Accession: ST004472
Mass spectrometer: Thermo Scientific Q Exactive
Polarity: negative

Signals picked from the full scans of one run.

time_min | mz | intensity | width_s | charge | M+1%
12.42 | 245.097 | 1.0e8 | 19 | 1 | 2
12.42 | 92.034 | 7.3e7 | 19 | 1 | 0
12.42 | 74.023 | 3.7e7 | 19 | - | -
12.42 | 167.065 | 3.2e7 | 19 | 1 | 0
12.42 | 371.159 | 2.8e7 | 19 | 1 | 0
12.42 | 184.073 | 2.3e7 | 19 | - | -
12.42 | 105.038 | 2.2e7 | 21 | - | -
12.42 | 149.055 | 2.1e7 | 19 | - | -
12.42 | 136.051 | 8.3e6 | 21 | - | -
12.42 | 244.094 | 8.3e6 | 19 | - | -
12.42 | 154.062 | 6.2e6 | 21 | - | -
12.42 | 89.043 | 4.4e6 | 19 | 1 | 2
12.42 | 370.156 | 4.3e6 | 17 | - | -
12.42 | 166.062 | 2.8e6 | 19 | - | -
12.42 | 117.038 | 2.4e6 | 21 | - | -
12.42 | 183.069 | 1.9e6 | 19 | - | -
12.42 | 122.045 | 1.9e6 | 21 | - | -
12.42 | 148.051 | 1.7e6 | 19 | - | -
12.42 | 73.020 | 1.5e6 | 19 | - | -
12.42 | 104.034 | 1.2e6 | 21 | - | -
12.42 | 87.027 | 1.2e6 | 14 | - | -
12.42 | 119.017 | 1.0e6 | 7 | - | -
12.42 | 186.080 | 7.2e5 | 18 | - | -
12.42 | 103.022 | 5.4e5 | 19 | - | -
12.45 | 90.019 | 5.3e6 | 21 | - | -
12.45 | 565.228 | 1.1e6 | 25 | - | -
12.45 | 89.024 | 9.9e5 | 152 | - | -
12.45 | 431.180 | 7.9e5 | 14 | - | -
12.45 | 309.132 | 4.8e5 | 18 | - | -
12.47 | 118.082 | 4.8e5 | 14 | - | -
12.49 | 221.158 | 5.3e5 | 13 | - | -
12.49 | 244.976 | 5.2e5 | 8 | - | -
12.52 | 379.145 | 1.4e7 | 28 | 1 | 1
12.52 | 378.142 | 2.0e6 | 27 | - | -
12.52 | 185.157 | 1.7e6 | 10 | - | -
12.52 | 245.221 | 5.5e5 | 8 | - | -
12.54 | 378.149 | 3.2e6 | 27 | - | -
12.54 | 227.087 | 4.8e5 | 47 | - | -
12.66 | 222.134 | 6.9e5 | 24 | 1 | 9
12.70 | 265.083 | 9.5e5 | 9 | 1 | 11
